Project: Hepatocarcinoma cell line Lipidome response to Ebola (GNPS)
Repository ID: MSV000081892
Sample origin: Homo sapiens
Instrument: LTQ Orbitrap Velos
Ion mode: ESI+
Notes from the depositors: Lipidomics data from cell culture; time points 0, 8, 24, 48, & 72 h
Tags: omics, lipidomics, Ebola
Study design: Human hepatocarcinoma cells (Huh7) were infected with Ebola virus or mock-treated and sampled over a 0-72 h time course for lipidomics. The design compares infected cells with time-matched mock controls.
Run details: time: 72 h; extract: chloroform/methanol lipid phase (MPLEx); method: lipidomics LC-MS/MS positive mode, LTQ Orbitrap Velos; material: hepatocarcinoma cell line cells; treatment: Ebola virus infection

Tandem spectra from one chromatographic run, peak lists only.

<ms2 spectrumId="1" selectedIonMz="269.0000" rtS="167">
<masses>104.9922 186.9957 186.9123 181.0841</masses>
<heights>100 28 15 5</heights>
</ms2>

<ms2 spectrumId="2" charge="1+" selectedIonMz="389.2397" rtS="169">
<masses>288.1562 199.1128 243.1183 357.2294 314.1873 185.1307</masses>
<heights>100 18 12 7 7 6</heights>
</ms2>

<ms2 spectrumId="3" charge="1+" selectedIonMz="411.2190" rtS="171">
<masses>393.2255 281.0878 351.1917 323.2307 311.2003 329.0770 179.1047 392.2168 279.2776 123.0884</masses>
<heights>100 53 48 45 34 28 20 20 19 19</heights>
</ms2>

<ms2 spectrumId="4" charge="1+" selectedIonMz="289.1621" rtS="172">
<masses>271.1840 243.2008 175.0682 229.1927 106.1275 189.0865 227.2098 231.1848 272.1245 244.1449</masses>
<heights>100 39 27 26 25 22 18 16 15 14</heights>
</ms2>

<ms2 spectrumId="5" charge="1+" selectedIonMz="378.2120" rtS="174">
<masses>360.2905 98.9820 361.2790 248.1610 157.0678 113.0820 359.2784 115.0675 97.0241 111.1324</masses>
<heights>100 46 43 37 31 29 27 25 24 22</heights>
</ms2>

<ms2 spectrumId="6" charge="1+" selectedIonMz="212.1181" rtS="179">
<masses>194.1765 195.1432 119.1617 176.1700 151.1392 152.1551 153.1124 166.1745 171.1435 138.1251</masses>
<heights>100 28 17 13 12 12 10 9 6 5</heights>
</ms2>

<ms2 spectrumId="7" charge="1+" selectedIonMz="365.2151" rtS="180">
<masses>347.1699 305.1444 307.2393 319.3429 277.1508 329.2927 251.1001 265.1563 193.0576 303.2185</masses>
<heights>100 28 21 17 15 13 12 7 7 7</heights>
</ms2>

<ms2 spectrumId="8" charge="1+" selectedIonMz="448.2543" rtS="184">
<masses>431.2416 318.2605 430.3820 169.0771 413.2942 123.0895 99.0809 115.0107 157.0275 113.0923</masses>
<heights>100 39 39 31 28 25 20 20 18 16</heights>
</ms2>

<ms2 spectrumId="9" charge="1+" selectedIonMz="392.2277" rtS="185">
<masses>375.3012 337.0622 374.3373 357.2597 113.0453 99.0169 157.0131 373.3413 123.0354 262.1714</masses>
<heights>100 92 90 35 33 29 28 28 16 15</heights>
</ms2>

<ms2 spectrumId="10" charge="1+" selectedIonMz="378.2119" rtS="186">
<masses>360.2806 99.1371 115.1537 361.2284 248.1672 141.1425 157.1545 97.0202 123.0809 113.1477</masses>
<heights>100 74 74 63 52 46 46 41 36 28</heights>
</ms2>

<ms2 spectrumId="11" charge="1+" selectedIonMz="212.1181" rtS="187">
<masses>194.1794 176.1494 169.8966 195.1174 147.1673 154.2025</masses>
<heights>100 20 11 9 5 5</heights>
</ms2>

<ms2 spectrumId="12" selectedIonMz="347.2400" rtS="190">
<masses>229.1415 247.1627 329.3138 211.1705 147.1091</masses>
<heights>100 14 14 13 6</heights>
</ms2>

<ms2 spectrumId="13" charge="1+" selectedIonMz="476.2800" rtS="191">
<masses>459.2643 458.4587 346.1123 441.2604 457.4295 123.0491 399.1262 113.1194 157.0575 425.3727</masses>
<heights>100 29 18 17 13 12 10 10 9 7</heights>
</ms2>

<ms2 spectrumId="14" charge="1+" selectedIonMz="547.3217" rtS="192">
<masses>529.3542 417.3516 530.3032 512.3502 459.3844 487.2492 311.3207 449.2333 501.3528 357.2407</masses>
<heights>100 34 34 28 18 16 12 12 11 10</heights>
</ms2>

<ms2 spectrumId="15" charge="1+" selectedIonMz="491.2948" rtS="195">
<masses>474.4507 475.2320 362.2277 473.5264 432.3874 123.1353 457.1452 157.0211 139.0875 111.1122</masses>
<heights>100 74 71 39 31 26 25 24 19 17</heights>
</ms2>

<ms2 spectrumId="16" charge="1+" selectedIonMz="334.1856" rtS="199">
<masses>317.1570 316.2193 169.1895 97.1185 101.1252 115.1103 99.1158 149.1526 299.2777 157.1474</masses>
<heights>100 87 37 36 35 33 27 26 25 21</heights>
</ms2>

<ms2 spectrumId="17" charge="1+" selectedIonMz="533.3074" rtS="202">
<masses>515.3420 524.8568 516.2896 403.3065 475.2661 473.3184 498.3031 514.4792 327.1432 497.3127</masses>
<heights>100 53 49 44 24 24 22 17 15 14</heights>
</ms2>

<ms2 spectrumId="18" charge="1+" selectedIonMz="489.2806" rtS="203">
<masses>471.3490 472.3361 480.8880 454.3983 470.5144 453.4004 369.2495 431.2299 359.2654 401.3192</masses>
<heights>100 55 51 22 18 13 12 12 11 11</heights>
</ms2>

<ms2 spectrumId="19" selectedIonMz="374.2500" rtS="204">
<masses>374.2539 146.1178 113.0597</masses>
<heights>100 36 16</heights>
</ms2>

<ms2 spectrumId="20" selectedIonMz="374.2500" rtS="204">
<masses>146.1290 357.2169 113.0483 187.1073 339.1624 356.2601 297.0406</masses>
<heights>100 29 24 10 8 6 4</heights>
</ms2>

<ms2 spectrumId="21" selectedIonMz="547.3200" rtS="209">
<masses>529.2307 530.3644 417.2310 512.3511 489.3671 311.3536 471.3653 473.4800 427.3174 487.4698</masses>
<heights>100 41 30 22 13 12 12 11 10 10</heights>
</ms2>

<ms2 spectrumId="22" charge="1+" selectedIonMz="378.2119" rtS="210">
<masses>360.3401 115.1189 361.2855 99.0592 123.1402 141.1694 248.2172 157.0799 155.1823 101.1209</masses>
<heights>100 69 64 59 45 43 40 39 33 31</heights>
</ms2>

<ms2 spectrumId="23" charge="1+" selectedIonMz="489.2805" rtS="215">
<masses>471.3076 472.3265 480.7473 431.3534 454.2009 429.3601 359.2588 453.2321 401.3591 313.2243</masses>
<heights>100 70 41 23 21 21 16 16 12 11</heights>
</ms2>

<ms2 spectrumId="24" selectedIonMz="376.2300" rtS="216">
<masses>359.1960 157.0152 99.0288 341.2529 358.3317 97.0797 113.0298 299.1961 111.0816 169.1707</masses>
<heights>100 52 43 37 29 16 13 11 11 9</heights>
</ms2>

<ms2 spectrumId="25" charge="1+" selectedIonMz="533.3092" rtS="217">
<masses>515.1556 524.9723 516.3687 473.3789 403.3466 475.3391 498.3843 445.4381 361.3653 497.5113</masses>
<heights>100 56 48 43 41 28 20 18 14 13</heights>
</ms2>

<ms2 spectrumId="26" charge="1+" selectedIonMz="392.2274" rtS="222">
<masses>375.1722 374.2809 357.1482 99.1056 113.1136 156.9972 373.3759 123.0989 115.1012 262.2280</masses>
<heights>100 67 38 28 27 24 18 14 12 12</heights>
</ms2>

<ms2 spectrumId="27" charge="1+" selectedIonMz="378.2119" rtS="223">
<masses>360.3296 361.2245 99.1328 115.1569 97.0740 248.1018 113.1218 123.1227 111.1513 343.3124</masses>
<heights>100 98 67 65 53 43 38 36 33 26</heights>
</ms2>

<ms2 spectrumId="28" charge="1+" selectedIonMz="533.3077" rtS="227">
<masses>515.2571 516.2907 524.9383 473.2464 403.2197 497.3271 498.3077 475.2508 445.3387 343.2134</masses>
<heights>100 38 37 32 27 21 20 18 15 11</heights>
</ms2>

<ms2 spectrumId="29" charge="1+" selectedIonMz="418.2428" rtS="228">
<masses>401.3222 402.2437 359.2205 383.2699 123.1545 400.4877 362.9523 391.3248 384.2126 289.1729</masses>
<heights>100 32 22 18 10 8 8 7 7 7</heights>
</ms2>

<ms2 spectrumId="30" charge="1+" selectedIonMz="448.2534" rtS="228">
<masses>431.2344 318.2712 169.0421 413.1685 113.0134 429.3711 115.0533 123.0095 157.0614 109.1462</masses>
<heights>100 38 28 24 22 19 16 16 15 14</heights>
</ms2>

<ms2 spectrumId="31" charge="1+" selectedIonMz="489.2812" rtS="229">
<masses>471.4091 472.2670 480.7484 470.7585 431.3716 454.3576 429.1725 443.4028 401.2424 359.2049</masses>
<heights>100 81 29 23 21 20 20 19 18 18</heights>
</ms2>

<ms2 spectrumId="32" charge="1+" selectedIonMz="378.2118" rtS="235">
<masses>361.2592 360.3390 99.0930 157.1040 101.1280 115.0635 97.0555 248.2148 123.0883 141.1085</masses>
<heights>100 87 71 62 56 55 53 50 36 33</heights>
</ms2>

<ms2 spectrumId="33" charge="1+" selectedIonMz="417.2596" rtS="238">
<masses>401.2018 383.1621 400.2987 99.0963 97.1051 157.1470 341.1287 123.1457 113.0511 399.3314</masses>
<heights>100 28 20 19 12 10 10 10 9 8</heights>
</ms2>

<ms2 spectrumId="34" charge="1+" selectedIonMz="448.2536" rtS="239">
<masses>431.2739 318.1665 430.3536 413.2222 169.1196 157.1346 113.0481 115.0509 429.4150 123.1577</masses>
<heights>100 39 37 33 31 17 17 16 16 16</heights>
</ms2>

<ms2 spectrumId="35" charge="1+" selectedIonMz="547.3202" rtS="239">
<masses>529.3242 530.3826 417.1846 487.2889 515.3592 512.3125 473.3282 511.3799 459.2542 501.4200</masses>
<heights>100 54 36 34 27 26 16 15 15 15</heights>
</ms2>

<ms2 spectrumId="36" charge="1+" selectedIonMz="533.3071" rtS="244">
<masses>515.3210 516.3510 524.9715 473.2623 403.2413 498.3412 475.2803 497.3296 477.3497 459.3027</masses>
<heights>100 47 41 33 32 28 27 19 16 13</heights>
</ms2>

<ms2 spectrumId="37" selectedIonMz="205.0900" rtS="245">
<masses>187.1482 149.0877 163.2130 177.2003 147.1928 135.0909 161.2095 109.1120 188.0830 107.0407</masses>
<heights>100 80 53 48 25 19 16 15 13 7</heights>
</ms2>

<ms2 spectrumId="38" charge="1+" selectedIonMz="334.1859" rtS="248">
<masses>317.2364 316.2380 169.0472 113.1375 149.0230 274.2486 171.2172 157.1666 167.1444 101.1391</masses>
<heights>100 93 49 34 31 27 23 22 21 19</heights>
</ms2>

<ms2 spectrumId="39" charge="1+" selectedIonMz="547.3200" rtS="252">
<masses>529.3745 530.4096 417.2311 515.3415 487.3923 489.3390 512.3461 503.3022 528.4814 427.2480</masses>
<heights>100 55 34 18 18 17 16 14 12 11</heights>
</ms2>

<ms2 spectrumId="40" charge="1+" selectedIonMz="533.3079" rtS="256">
<masses>515.4302 516.3447 473.2017 403.3347 524.9278 498.3623 445.3734 475.3654 477.3588 457.4400</masses>
<heights>100 66 43 36 29 28 27 27 20 16</heights>
</ms2>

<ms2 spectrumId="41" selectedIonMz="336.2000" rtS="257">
<masses>318.1996 319.2068 276.2557 290.2299 164.1631 222.1663 300.3191 115.1123 123.1525 258.1529</masses>
<heights>100 27 16 12 12 11 11 10 9 8</heights>
</ms2>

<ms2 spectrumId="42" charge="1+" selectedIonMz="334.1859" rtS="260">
<masses>317.1692 316.2057 97.1215 171.1991 169.1460 204.1888 167.1046 299.3454 149.1627 125.1580</masses>
<heights>100 78 30 29 21 15 14 13 11 10</heights>
</ms2>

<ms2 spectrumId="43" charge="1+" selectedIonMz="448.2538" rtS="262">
<masses>392.1110 431.2379 391.1463 318.1735 169.0811 430.3500 413.2513 115.0601 123.0158 109.0895</masses>
<heights>100 37 32 21 14 13 11 8 7 6</heights>
</ms2>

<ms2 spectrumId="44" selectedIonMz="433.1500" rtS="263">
<masses>415.3421 377.1979 335.1899 416.2437 321.0552 279.1669 414.3264 397.3700 373.1309 398.4506</masses>
<heights>100 78 71 55 29 26 21 13 13 11</heights>
</ms2>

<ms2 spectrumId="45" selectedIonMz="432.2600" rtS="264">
<masses>415.2578 414.5103 397.3110 377.1514 302.2277 171.1721 113.1041 413.5025 97.0529 99.0684</masses>
<heights>100 14 13 9 8 7 6 6 6 6</heights>
</ms2>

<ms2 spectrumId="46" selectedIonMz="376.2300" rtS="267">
<masses>359.1642 157.0080 99.0610 341.3001 358.2667 113.0063 123.1218 111.0845 299.2059 320.1639</masses>
<heights>100 56 40 32 31 13 10 10 9 8</heights>
</ms2>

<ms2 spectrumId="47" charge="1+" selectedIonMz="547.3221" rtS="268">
<masses>529.2539 515.1874 530.3532 341.1617 417.2427 487.2669 489.3457 511.5835 164.9291 371.2944</masses>
<heights>100 94 33 27 26 18 16 16 16 14</heights>
</ms2>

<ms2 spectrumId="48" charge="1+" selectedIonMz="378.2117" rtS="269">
<masses>360.3517 361.2482 115.0398 99.0691 248.2381 101.1260 141.0900 157.0393 113.1085 95.1236</masses>
<heights>100 86 84 78 75 59 46 46 32 26</heights>
</ms2>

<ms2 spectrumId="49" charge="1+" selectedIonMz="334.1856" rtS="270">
<masses>317.2476 316.2095 97.0448 171.1738 169.1739 101.1229 149.1548 299.1431 113.0235 157.1032</masses>
<heights>100 97 38 36 36 34 25 24 24 23</heights>
</ms2>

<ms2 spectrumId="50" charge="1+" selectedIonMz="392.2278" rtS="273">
<masses>375.1236 374.2663 357.2840 157.1895 99.0516 113.1210 373.2922 141.0995 111.0705 115.1535</masses>
<heights>100 98 37 29 28 25 24 14 13 13</heights>
</ms2>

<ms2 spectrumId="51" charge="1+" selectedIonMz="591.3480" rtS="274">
<masses>573.4728 574.4986 461.3301 531.3191 572.6895 533.4214 503.4442 547.4348 556.4544 545.5029</masses>
<heights>100 49 43 31 21 18 15 14 13 12</heights>
</ms2>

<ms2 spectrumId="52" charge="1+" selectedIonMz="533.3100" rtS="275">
<masses>515.4482 516.4028 525.0414 473.4845 498.4245 487.4904 403.2759 445.2741 475.3540 522.0038</masses>
<heights>100 44 33 30 27 27 22 22 19 16</heights>
</ms2>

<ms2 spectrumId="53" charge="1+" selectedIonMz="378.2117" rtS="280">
<masses>360.3437 99.0916 141.1235 115.1137 97.1024 361.2416 157.1419 248.2433 101.1409 113.1238</masses>
<heights>100 92 62 59 58 52 46 43 39 38</heights>
</ms2>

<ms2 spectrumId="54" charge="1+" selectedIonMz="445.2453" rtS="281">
<masses>427.3275 428.2900 429.1441 409.3751 315.2464 269.2020 385.2495 410.3237 387.3283 255.0744</masses>
<heights>100 53 29 13 11 11 11 11 9 9</heights>
</ms2>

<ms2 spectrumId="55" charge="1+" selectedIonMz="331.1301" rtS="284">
<masses>275.0429 174.9936 231.0802 313.1552 227.0480 83.0265 101.0735 181.0092</masses>
<heights>100 76 43 28 10 10 6 6</heights>
</ms2>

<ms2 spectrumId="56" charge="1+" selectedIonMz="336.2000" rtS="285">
<masses>318.2280 319.1694 164.1639 300.2829 222.2228 98.9892 97.1336 294.2845 248.2777 98.1106</masses>
<heights>100 20 17 11 9 8 8 8 8 7</heights>
</ms2>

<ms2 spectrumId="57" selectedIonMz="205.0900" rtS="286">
<masses>187.2302 149.1334 177.2211 163.1800 159.2018 161.1337 123.0717 147.1543 145.1536 121.1532</masses>
<heights>100 93 44 40 32 19 18 18 16 14</heights>
</ms2>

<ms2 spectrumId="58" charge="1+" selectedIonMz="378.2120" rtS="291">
<masses>360.3112 115.1569 361.2234 99.0648 157.0966 113.0818 97.1099 248.3033 123.0587 343.2456</masses>
<heights>100 70 56 56 44 43 40 39 35 33</heights>
</ms2>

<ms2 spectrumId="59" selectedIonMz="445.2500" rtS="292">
<masses>427.3094 428.2425 429.1132 436.9451 410.2659 385.2540 399.3662 357.2575 426.4044 389.2775</masses>
<heights>100 82 30 29 24 23 21 19 16 15</heights>
</ms2>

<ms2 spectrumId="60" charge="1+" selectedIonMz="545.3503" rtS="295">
<masses>527.3708 528.3623 526.5432 485.1971 415.2785 510.4280 487.4768 509.4121 471.3750 499.4314</masses>
<heights>100 40 26 22 22 20 17 15 14 14</heights>
</ms2>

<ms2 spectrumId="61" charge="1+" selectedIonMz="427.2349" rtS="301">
<masses>409.3129 315.2865 297.1301 185.1013 367.3546 381.3018 410.3323 269.1847 295.2108 339.2499</masses>
<heights>100 40 35 33 25 23 22 17 16 15</heights>
</ms2>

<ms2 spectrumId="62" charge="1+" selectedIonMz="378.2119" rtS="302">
<masses>360.2560 97.1229 99.0869 113.1509 361.2879 141.1196 157.1103 248.1311 101.0640 111.1493</masses>
<heights>100 64 64 54 54 54 52 38 35 33</heights>
</ms2>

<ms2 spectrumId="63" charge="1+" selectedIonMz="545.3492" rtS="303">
<masses>527.4101 528.3720 485.2805 457.3832 510.3941 415.2139 526.6458 509.4942 471.4223 469.4080</masses>
<heights>100 65 29 24 20 18 16 16 15 13</heights>
</ms2>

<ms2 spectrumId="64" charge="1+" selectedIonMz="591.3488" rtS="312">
<masses>573.4265 574.4167 461.3997 533.2878 503.4185 556.4106 531.4830 517.2338 529.3898 555.5117</masses>
<heights>100 35 31 20 17 16 16 14 11 10</heights>
</ms2>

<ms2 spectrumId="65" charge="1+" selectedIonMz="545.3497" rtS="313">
<masses>527.4310 528.3737 457.2010 510.3477 415.3039 469.3698 489.1878 499.3972 485.3077 487.3843</masses>
<heights>100 32 28 27 24 18 17 17 15 14</heights>
</ms2>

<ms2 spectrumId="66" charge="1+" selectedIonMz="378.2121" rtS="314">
<masses>360.3076 157.0450 97.0901 361.2770 99.0519 113.0517 115.1408 101.0836 248.1375 123.1127</masses>
<heights>100 56 52 52 45 43 39 32 31 24</heights>
</ms2>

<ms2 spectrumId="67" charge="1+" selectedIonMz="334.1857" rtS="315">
<masses>317.1963 316.2728 171.1881 101.1245 113.0199 169.2164 274.2662 99.1026 167.1718 115.1209</masses>
<heights>100 81 44 34 32 29 26 25 24 21</heights>
</ms2>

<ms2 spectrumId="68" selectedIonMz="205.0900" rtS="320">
<masses>149.1741 187.1367 135.1692 177.1768 161.1493 145.1218 123.1448 109.1429 159.1121 162.1011</masses>
<heights>100 81 30 29 28 15 14 13 13 5</heights>
</ms2>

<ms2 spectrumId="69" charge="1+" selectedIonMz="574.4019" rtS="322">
<masses>556.4698 557.3499 539.3732 555.5171 497.3397 538.6636 444.3152 123.0356 401.4015 514.4265</masses>
<heights>100 79 36 17 14 12 10 7 7 7</heights>
</ms2>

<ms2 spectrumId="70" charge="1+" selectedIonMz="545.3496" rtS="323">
<masses>527.4333 528.3520 485.3884 510.4974 357.1880 469.2098 372.3597 425.3628 509.3835 415.1886</masses>
<heights>100 39 33 22 19 19 18 18 17 15</heights>
</ms2>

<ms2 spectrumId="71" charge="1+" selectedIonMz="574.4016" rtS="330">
<masses>556.3876 557.4024 539.2771</masses>
<heights>100 55 16</heights>
</ms2>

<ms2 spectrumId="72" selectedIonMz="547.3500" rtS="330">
<masses>547.3573 529.9922 326.0491 341.9129 159.9119 265.7544 313.1427 470.1542 266.9502 120.1572</masses>
<heights>100 29 28 28 26 26 25 25 24 23</heights>
</ms2>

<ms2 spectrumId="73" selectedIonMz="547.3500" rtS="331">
<masses>529.4236 530.4567 487.4184 459.3724 528.6019 511.4520 417.3519 485.4541 489.3124 503.2231</masses>
<heights>100 67 29 23 15 14 14 13 12 12</heights>
</ms2>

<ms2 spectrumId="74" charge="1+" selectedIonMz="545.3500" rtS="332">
<masses>527.5823 526.6005 485.4038 413.4198 301.2732 253.2343 257.1762 247.1256 298.3583 529.4366</masses>
<heights>100 46 46 40 33 25 23 23 22 21</heights>
</ms2>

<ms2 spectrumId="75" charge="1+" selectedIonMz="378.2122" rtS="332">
<masses>360.3730 361.2122 248.1645 157.0738 113.1466 99.0652 115.0805 141.1872 97.0242 322.2214</masses>
<heights>100 73 48 47 46 40 39 39 38 33</heights>
</ms2>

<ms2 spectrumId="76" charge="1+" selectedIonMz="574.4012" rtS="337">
<masses>557.4135 556.4362 539.3933 401.3136 555.4420 523.3348 444.2271 538.3860 211.1784 479.3857</masses>
<heights>100 77 49 16 14 14 10 10 9 8</heights>
</ms2>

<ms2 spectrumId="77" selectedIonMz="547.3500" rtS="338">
<masses>529.4119 530.4717 487.4357 417.3884 528.3918 362.3195 459.3976 511.3339 503.5413 489.3988</masses>
<heights>100 30 24 20 19 14 11 11 9 8</heights>
</ms2>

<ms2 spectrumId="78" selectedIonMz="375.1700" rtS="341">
<masses>375.1726 319.1097 263.0472</masses>
<heights>100 98 28</heights>
</ms2>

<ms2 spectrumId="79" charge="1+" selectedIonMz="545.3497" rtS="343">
<masses>527.6365 355.3506 469.4963 509.5005 229.1681 307.0351 502.0687 492.3412 510.3730 482.0646</masses>
<heights>100 32 26 22 16 12 10 9 9 9</heights>
</ms2>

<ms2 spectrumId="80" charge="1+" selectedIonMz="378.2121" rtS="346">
<masses>360.3201 361.3712 99.0953 97.1344 115.0946 113.1241 248.2056 322.2297 101.0933 157.0653</masses>
<heights>100 72 69 52 43 39 36 35 35 35</heights>
</ms2>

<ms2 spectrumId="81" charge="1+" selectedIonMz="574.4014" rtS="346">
<masses>557.3278 556.4122 539.3149 555.5413 497.2842 523.3096 444.2872 239.1263 521.3500 441.3662</masses>
<heights>100 70 47 23 13 10 9 9 9 8</heights>
</ms2>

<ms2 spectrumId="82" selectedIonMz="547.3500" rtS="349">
<masses>529.4481 530.4697 487.4000 459.3674 511.5824 538.4089 528.4325 417.2461 391.3556 512.3843</masses>
<heights>100 49 22 15 15 12 11 9 8 7</heights>
</ms2>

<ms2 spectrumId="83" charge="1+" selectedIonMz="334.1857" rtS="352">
<masses>317.2016 316.2307 171.1871 115.0679 169.1184 149.0574 123.1416 139.1009 306.2467 299.2181</masses>
<heights>100 65 26 26 25 25 20 19 19 18</heights>
</ms2>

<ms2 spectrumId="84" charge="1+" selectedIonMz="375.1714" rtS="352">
<masses>319.1097 375.1727 263.0471</masses>
<heights>100 60 47</heights>
</ms2>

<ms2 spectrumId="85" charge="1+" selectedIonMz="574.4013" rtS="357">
<masses>557.4273 556.5515 539.3379 555.5323 444.3412 497.2654 401.2329 383.4011 514.3870 513.3528</masses>
<heights>100 53 51 28 17 16 12 11 10 10</heights>
</ms2>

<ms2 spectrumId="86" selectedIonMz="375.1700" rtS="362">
<masses>375.1727 319.1099 263.0473</masses>
<heights>100 98 27</heights>
</ms2>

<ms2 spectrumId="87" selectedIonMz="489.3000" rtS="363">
<masses>377.1788 376.1760 433.2411 320.1151 321.1180 375.1713 241.8555 210.8085 463.9272 136.1752</masses>
<heights>100 55 34 7 6 6 5 5 4 4</heights>
</ms2>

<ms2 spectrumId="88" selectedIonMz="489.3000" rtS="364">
<masses>433.2670 432.3118 377.1949 376.2060 431.3846 471.3831</masses>
<heights>100 41 13 9 6 6</heights>
</ms2>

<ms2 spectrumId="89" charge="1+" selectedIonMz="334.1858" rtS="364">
<masses>316.1811 317.1735 101.0990 171.1287 169.0577 149.1192 115.0529 109.0792 157.0732 167.1559</masses>
<heights>100 91 37 36 36 29 22 21 20 18</heights>
</ms2>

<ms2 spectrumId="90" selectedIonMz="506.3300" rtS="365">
<masses>433.2416 99.0435 97.0647 377.1799 489.3023 263.0336 357.9519 452.9473 201.0826 167.1128</masses>
<heights>100 67 49 47 37 34 28 25 24 23</heights>
</ms2>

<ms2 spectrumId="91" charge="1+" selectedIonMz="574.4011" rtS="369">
<masses>557.3546 556.5317 539.4689 367.2913 469.1196 488.3436 255.2340 514.5305 523.3998 499.3269</masses>
<heights>100 68 43 36 34 30 26 25 21 19</heights>
</ms2>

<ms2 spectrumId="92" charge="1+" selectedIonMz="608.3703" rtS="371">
<masses>591.4688 590.4938 589.5955 573.5569 248.2292 545.6148 549.6581 548.6069 447.2603 435.2631</masses>
<heights>100 55 44 24 23 22 18 17 16 15</heights>
</ms2>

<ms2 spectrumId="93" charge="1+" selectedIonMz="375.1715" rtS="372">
<masses>319.1096 375.1726 263.0471</masses>
<heights>100 58 45</heights>
</ms2>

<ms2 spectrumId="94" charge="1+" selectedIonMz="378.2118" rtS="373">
<masses>360.3155 361.2025 99.0747 322.1998 157.0822 359.4025 113.1251 141.0811 101.0509 321.1019</masses>
<heights>100 99 65 62 58 47 42 41 35 34</heights>
</ms2>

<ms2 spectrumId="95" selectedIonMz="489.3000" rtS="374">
<masses>377.1783 376.1752 433.2422 320.1101 375.1680 432.2408 321.1145</masses>
<heights>100 59 33 12 10 10 6</heights>
</ms2>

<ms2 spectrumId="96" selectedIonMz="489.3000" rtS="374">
<masses>433.2445 432.2986 377.1931 376.2224 471.3833 431.3511</masses>
<heights>100 35 17 9 7 4</heights>
</ms2>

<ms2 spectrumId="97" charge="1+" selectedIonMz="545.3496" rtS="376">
<masses>527.4911 545.3502 457.0440 528.5585 397.2208 513.4554 508.4272 487.7665 237.1800 283.3393</masses>
<heights>100 57 42 37 33 27 25 25 24 24</heights>
</ms2>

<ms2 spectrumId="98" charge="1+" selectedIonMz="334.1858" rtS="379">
<masses>316.2925 317.2049 171.1109 113.1106 101.0986 169.0725 299.2677 274.1833 123.1381 99.1046</masses>
<heights>100 48 17 17 15 13 13 12 10 10</heights>
</ms2>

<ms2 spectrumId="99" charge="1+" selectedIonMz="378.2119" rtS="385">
<masses>360.2287 111.0810 361.2146 115.1128 99.0895 248.2346 123.1225 113.0420 157.1653 97.1003</masses>
<heights>100 56 55 53 52 49 47 44 42 41</heights>
</ms2>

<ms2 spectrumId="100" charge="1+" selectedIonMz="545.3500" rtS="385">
<masses>527.4462 528.3896 485.4439 510.3419 509.3441 487.3444 526.5043 415.3031 457.2645 357.2712</masses>
<heights>100 84 25 19 18 16 14 12 10 8</heights>
</ms2>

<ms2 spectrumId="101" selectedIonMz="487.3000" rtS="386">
<masses>375.1724 431.2351 319.1096 487.2985</masses>
<heights>100 23 11 5</heights>
</ms2>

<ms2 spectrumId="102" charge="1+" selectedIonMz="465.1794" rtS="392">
<masses>433.1895 387.2101 409.1405 447.3664 331.1716</masses>
<heights>100 63 21 8 4</heights>
</ms2>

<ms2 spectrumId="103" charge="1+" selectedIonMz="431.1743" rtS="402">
<masses>375.1338 335.2074 271.2268 279.1262 319.0658 241.2081 215.1519 413.3459 353.3086 243.1804</masses>
<heights>100 96 41 21 17 14 14 9 7 6</heights>
</ms2>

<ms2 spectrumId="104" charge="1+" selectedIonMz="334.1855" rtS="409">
<masses>119.0856 120.0889 213.2408 212.2375 316.1888 97.0647</masses>
<heights>100 73 38 25 4 4</heights>
</ms2>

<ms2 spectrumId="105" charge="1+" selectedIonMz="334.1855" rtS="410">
<masses>213.2419 316.3463 317.2885 119.1089 120.0758 97.1174 157.1825 169.1774 113.0348 167.0485</masses>
<heights>100 81 53 51 31 18 15 14 14 13</heights>
</ms2>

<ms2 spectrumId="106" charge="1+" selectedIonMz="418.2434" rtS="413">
<masses>401.3288 363.1699 402.3150 331.3782 359.2405 383.3448 361.2760 373.3147 400.3543 377.4043</masses>
<heights>100 89 18 18 16 12 11 9 7 7</heights>
</ms2>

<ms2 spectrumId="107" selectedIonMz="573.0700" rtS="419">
<masses>555.4720 554.5002 517.1543 537.4293 556.5303 327.3301 513.3977 184.1646 443.3142 527.5025</masses>
<heights>100 32 31 24 21 21 12 12 11 11</heights>
</ms2>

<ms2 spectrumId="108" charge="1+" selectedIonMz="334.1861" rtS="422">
<masses>317.1489 316.1838 119.0757 157.1668 97.0630 120.1186 171.1524 169.0562 109.0641 136.0955</masses>
<heights>100 75 49 26 26 25 23 23 20 18</heights>
</ms2>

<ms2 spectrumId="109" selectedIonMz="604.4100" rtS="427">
<masses>587.4463 461.2261 291.2819 235.0856 335.2749 586.5791 279.1280 569.3748 209.0687 585.5792</masses>
<heights>100 29 22 18 18 14 8 8 7 6</heights>
</ms2>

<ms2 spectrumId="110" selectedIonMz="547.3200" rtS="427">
<masses>184.0736 185.0770 133.0861</masses>
<heights>100 16 5</heights>
</ms2>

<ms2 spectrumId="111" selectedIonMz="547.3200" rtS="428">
<masses>529.4677 184.1110 528.5118 530.4624 487.3133 459.3901 485.5319 511.4810 501.5579 489.3491</masses>
<heights>100 59 41 35 13 8 7 7 6 6</heights>
</ms2>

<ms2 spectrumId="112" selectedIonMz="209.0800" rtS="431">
<masses>191.1059 149.0226 167.0562 151.1714 163.1648 113.1214</masses>
<heights>100 99 58 6 6 5</heights>
</ms2>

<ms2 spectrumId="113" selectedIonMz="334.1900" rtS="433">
<masses>119.0856 120.0889 213.2410 212.2376 215.2567</masses>
<heights>100 64 32 20 5</heights>
</ms2>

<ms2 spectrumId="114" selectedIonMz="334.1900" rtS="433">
<masses>119.0939 120.0915 212.2595</masses>
<heights>100 72 67</heights>
</ms2>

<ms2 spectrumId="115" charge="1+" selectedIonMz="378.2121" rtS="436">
<masses>360.3694 99.1387 361.1516 123.0654 359.3651 157.1572 113.0795 115.1040 248.2282 318.3242</masses>
<heights>100 41 40 38 33 31 28 26 25 25</heights>
</ms2>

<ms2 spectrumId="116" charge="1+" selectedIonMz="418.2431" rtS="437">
<masses>401.2843 363.1872 331.3286 402.2419 383.4038 361.2036 359.2316 373.3368 123.1666 357.3296</masses>
<heights>100 52 24 12 12 11 8 7 5 5</heights>
</ms2>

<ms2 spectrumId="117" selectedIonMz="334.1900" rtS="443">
<masses>119.0856 120.0890 213.2411 212.2376 215.2568</masses>
<heights>100 66 30 18 4</heights>
</ms2>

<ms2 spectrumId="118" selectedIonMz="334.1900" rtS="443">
<masses>316.2832 213.2485 119.0766 120.0862 212.2139 317.2562 168.9962 264.2516 115.0594 97.1101</masses>
<heights>100 72 55 49 41 22 14 13 12 10</heights>
</ms2>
